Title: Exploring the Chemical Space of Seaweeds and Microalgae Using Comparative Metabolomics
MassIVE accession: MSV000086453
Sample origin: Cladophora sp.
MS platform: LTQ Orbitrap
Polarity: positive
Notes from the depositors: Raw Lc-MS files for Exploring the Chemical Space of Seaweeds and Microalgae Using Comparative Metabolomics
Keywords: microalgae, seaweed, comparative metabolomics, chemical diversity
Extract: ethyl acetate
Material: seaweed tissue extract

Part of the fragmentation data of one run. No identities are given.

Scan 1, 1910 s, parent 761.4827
581.418:100 506.242:28 496.295:26 505.238:18 495.291:15 599.430:7 491.260:5 497.297:4 447.853:4 644.904:4 418.964:4 256.143:4 329.035:3 308.308:3 256.067:3 351.249:3 507.242:3 427.222:3 199.054:3 380.257:3 286.007:3 345.372:3 292.775:3 580.158:3 620.564:3 634.143:3 668.014:3 437.986:3

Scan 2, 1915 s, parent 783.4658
489.245:100 535.286:36 490.248:21 536.291:9 317.208:5 644.907:4 447.853:3 256.239:2 473.015:2 625.146:2 517.438:2

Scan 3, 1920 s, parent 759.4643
505.239:100 495.292:80 506.243:22 496.295:18 597.411:2

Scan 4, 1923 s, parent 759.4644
505.239:100 495.291:82 506.242:22 496.295:17

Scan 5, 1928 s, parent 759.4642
505.239:100 495.292:88 506.243:23 496.295:20 649.388:3 597.411:2

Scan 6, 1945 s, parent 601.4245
583.412:100 491.352:23 509.360:23 221.153:15 565.398:8 293.045:6 584.416:6 393.280:6 256.161:5 329.027:5 447.846:5 538.125:4 399.798:4 250.158:4 440.194:4 173.941:3 516.695:3 335.271:3 468.299:3 526.483:3 251.906:3 341.774:3 410.682:3 516.893:3 372.947:3 572.444:3 379.904:3 572.691:3

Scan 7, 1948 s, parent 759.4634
495.291:100 505.239:89 496.295:29 506.243:22 689.383:7 504.227:5 497.298:5 507.245:4 503.224:3 489.245:3 690.387:2 435.162:2 597.411:2

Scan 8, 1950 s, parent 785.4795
505.239:100 521.307:84 522.310:22 506.243:21 489.244:10 490.249:4 535.287:4 623.426:2

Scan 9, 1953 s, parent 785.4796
505.239:100 521.307:85 506.243:22 522.310:21 489.245:5 623.426:2

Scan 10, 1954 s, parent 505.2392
447.197:100 343.187:50 487.229:42 287.161:23 448.201:18 243.083:17 344.190:15 447.859:14 395.167:13 353.120:13 389.477:10 251.924:9 427.196:9 241.066:9 329.039:9 293.038:8 256.135:7 440.461:7 256.120:7 331.902:7 259.093:7 495.025:7 292.923:7 249.300:7 371.745:7 217.246:6 307.953:6 339.858:6

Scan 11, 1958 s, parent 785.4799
505.239:100 521.306:88 522.310:21 506.243:21 623.427:2

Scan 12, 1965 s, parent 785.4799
505.239:100 521.307:96 522.310:25 506.243:22 675.405:6 503.225:3 395.167:3 623.426:2

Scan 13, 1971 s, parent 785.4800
521.307:100 505.240:81 522.311:26 506.244:18 503.225:18 675.406:6 504.228:5 395.167:3 623.426:3

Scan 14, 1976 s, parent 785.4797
521.308:100 505.240:69 503.225:28 522.311:28 506.244:16 504.228:9 715.401:4 623.427:2

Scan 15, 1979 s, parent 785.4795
521.307:100 505.240:72 522.311:27 503.225:22 506.244:17 504.228:7 715.401:5 623.427:3 716.406:2 435.162:2

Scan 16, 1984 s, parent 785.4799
521.308:100 505.240:77 522.311:24 506.244:18 503.225:12 715.401:5 504.228:4 623.428:2

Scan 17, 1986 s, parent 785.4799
521.308:100 505.240:85 522.311:30 506.244:22 523.314:5 491.262:5 715.402:4 507.246:3 623.427:3 635.376:3 537.303:3 504.228:2

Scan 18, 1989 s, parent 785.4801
521.308:100 505.240:77 522.311:25 506.244:19 715.401:4 503.225:4 635.376:4 489.246:3 623.429:3

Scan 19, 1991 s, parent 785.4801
521.308:100 505.240:77 522.311:29 506.244:20 489.246:6 635.376:5 523.314:4 537.303:3 507.246:3 491.263:3 623.428:2 715.400:2

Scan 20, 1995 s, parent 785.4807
521.308:100 505.241:76 522.311:30 506.244:21 489.246:11 635.375:5 523.314:5 537.304:5 491.262:5 623.428:3 507.247:3 490.249:3

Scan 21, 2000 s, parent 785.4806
521.308:100 505.241:68 522.312:28 506.245:17 489.246:15 491.262:8 537.304:7 675.370:5 523.315:5 490.250:4 535.288:3 676.375:3 623.428:2 492.266:2 507.247:2 635.375:2

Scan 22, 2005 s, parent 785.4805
521.308:100 505.241:65 522.312:28 506.245:17 489.246:16 491.262:8 537.304:7 675.371:7 490.250:5 523.315:4 676.376:3 535.288:3 507.247:3 623.428:3 395.131:2 492.267:2

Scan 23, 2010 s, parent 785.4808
521.308:100 505.241:74 522.312:30 489.246:19 506.245:18 537.303:9 675.370:8 491.262:6 490.250:5 523.314:5 676.376:3 623.427:3 507.247:2

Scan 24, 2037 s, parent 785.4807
505.241:100 521.309:84 506.245:23 522.313:23 259.079:4 491.262:2 539.321:2

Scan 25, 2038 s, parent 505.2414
259.079:100 343.189:20 447.868:10 199.052:9 293.003:8 329.045:7 256.316:6 256.090:5 251.924:5 327.941:5 322.779:5 286.306:5 292.948:5 447.916:5 227.075:5 213.268:5 261.008:5 348.162:5 374.750:5 208.218:4 441.514:4 281.853:4 349.786:4 399.029:4 173.807:4 293.236:4

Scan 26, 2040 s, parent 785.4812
505.242:100 521.309:81 506.245:25 522.312:20 259.080:4 539.321:2

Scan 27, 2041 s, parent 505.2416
259.079:100 343.188:13 447.847:9 260.082:8 251.911:7 256.106:7 256.141:6 389.436:6 329.030:5 418.981:5 293.028:5 313.934:5 255.978:5 199.042:4 366.206:4 348.051:4 248.852:4 338.888:4 376.012:4 416.009:4 185.224:4 335.403:4 389.398:4 298.211:4 353.901:4 276.855:4

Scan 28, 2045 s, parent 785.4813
505.242:100 521.309:79 506.245:22 522.313:19 259.080:3 539.319:2

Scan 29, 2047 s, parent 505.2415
259.079:100 343.187:13 329.044:9 447.865:8 293.004:8 473.004:8 199.051:7 316.747:7 256.257:6 251.923:6 302.897:6 242.003:6 482.881:6 439.288:6 259.006:5 131.837:5 304.005:5 249.311:5

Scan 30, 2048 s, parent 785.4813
505.242:100 521.309:98 506.245:26 522.313:24 507.258:15 523.315:4 259.080:3 623.429:2

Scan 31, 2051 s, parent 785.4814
505.242:100 521.309:84 522.313:21 506.245:21 623.433:3 329.037:2 447.859:2

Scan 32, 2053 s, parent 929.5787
651.282:100 652.285:20 591.261:12 609.272:3 592.263:3 650.274:2

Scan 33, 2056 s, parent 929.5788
651.282:100 652.285:18 591.261:12 609.272:3 592.264:2

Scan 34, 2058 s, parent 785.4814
521.310:100 505.242:93 522.313:24 506.246:22 447.864:8 644.921:7 726.684:5 293.056:4 558.520:4 467.388:4 302.706:4 373.713:4 776.001:4 595.294:4 256.243:4 445.778:4 537.105:3 405.071:3 705.495:3 701.752:3 251.924:3 256.052:3

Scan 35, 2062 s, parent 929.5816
651.282:100 652.285:21 591.261:11 609.272:4 592.264:2

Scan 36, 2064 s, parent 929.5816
651.282:100 652.286:35 591.261:12 609.272:3 592.265:3 653.288:2 650.273:2

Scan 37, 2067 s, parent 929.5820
651.282:100 652.285:20 591.262:12 609.271:4 592.265:3 650.277:2

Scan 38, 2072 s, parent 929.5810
651.282:100 652.286:19 591.261:13 609.272:3 592.265:3

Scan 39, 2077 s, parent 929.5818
651.283:100 652.286:19 591.261:12 609.272:4 592.266:2 799.608:2

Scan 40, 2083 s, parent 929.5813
651.282:100 652.286:20 591.263:13 609.271:3 592.264:3

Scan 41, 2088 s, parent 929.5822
651.282:100 652.286:20 591.262:13 609.272:4 592.264:3

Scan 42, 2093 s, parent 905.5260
651.300:100 657.347:58 652.304:30 658.351:17 743.472:8 489.248:6 495.295:4 744.476:4 627.240:2

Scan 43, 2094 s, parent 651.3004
489.247:100 490.251:20 405.138:14 347.095:12 644.892:4 447.844:3 329.028:3 256.128:3 293.063:3 445.767:2 199.041:2 519.888:2 292.930:2 419.020:2 383.654:2 550.818:2 363.089:2 399.085:2 256.209:2 300.129:2

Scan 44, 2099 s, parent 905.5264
651.300:100 657.347:58 652.304:30 658.351:17 743.471:9 489.247:5 495.294:4 744.476:4 627.241:2

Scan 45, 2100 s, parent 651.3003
489.247:100 490.251:21 405.138:18 347.096:10 644.895:4 447.839:3 403.124:3 329.027:3 419.005:3 477.164:2 293.215:2 251.904:2 363.091:2 578.045:2 430.009:2

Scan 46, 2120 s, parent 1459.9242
741.456:100 1441.606:12 975.478:11 1395.129:9 1161.981:7 1094.637:7 1390.161:6 1234.585:6 644.822:5 1127.557:5 1421.426:4 447.791:4 802.499:3 1007.529:3 1454.070:3 1310.471:3 1380.682:3 538.181:3 1086.638:3 423.001:3 489.246:3 1438.073:3 1064.340:3 1198.020:2 840.960:2 1135.908:2 640.465:2 506.315:2

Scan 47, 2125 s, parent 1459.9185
741.451:100 1396.160:20 975.456:16 1390.197:11 1128.599:10 1442.678:8 1234.559:7 447.785:6 802.503:6 1422.746:5 1007.514:5 1381.722:5 1311.429:5 1064.391:4 644.810:4 565.401:4 1139.378:4 1382.119:4 840.994:4 1085.224:4 1429.942:4 1368.986:4 1422.279:4 1087.519:4 1383.797:4 801.711:4 975.558:3 975.799:3

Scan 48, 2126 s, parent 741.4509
489.244:100 493.276:52 644.807:18 256.196:11 447.780:10 256.090:9 549.986:8 293.164:8 524.565:8 732.325:8 233.277:8 457.176:8 699.862:8 292.851:7 316.660:7 692.176:7 296.717:7 605.128:7 728.880:7 220.169:7 375.209:7 357.115:7 348.957:6 256.210:6 497.580:6 224.805:6

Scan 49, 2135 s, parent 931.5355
651.297:100 683.359:67 652.304:23 684.362:20 769.483:13 489.245:8 770.487:5 521.307:4 653.287:3 405.136:2 591.259:2 592.262:2

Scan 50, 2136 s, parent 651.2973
489.245:100 609.269:48 610.272:24 490.248:21 405.136:17 347.094:10 591.257:8 592.263:3 363.089:2 403.119:2

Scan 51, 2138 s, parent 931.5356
651.297:100 683.359:66 652.304:22 684.362:21 769.484:12 489.245:8 770.487:5 521.307:4 591.258:3 653.286:3 405.136:2
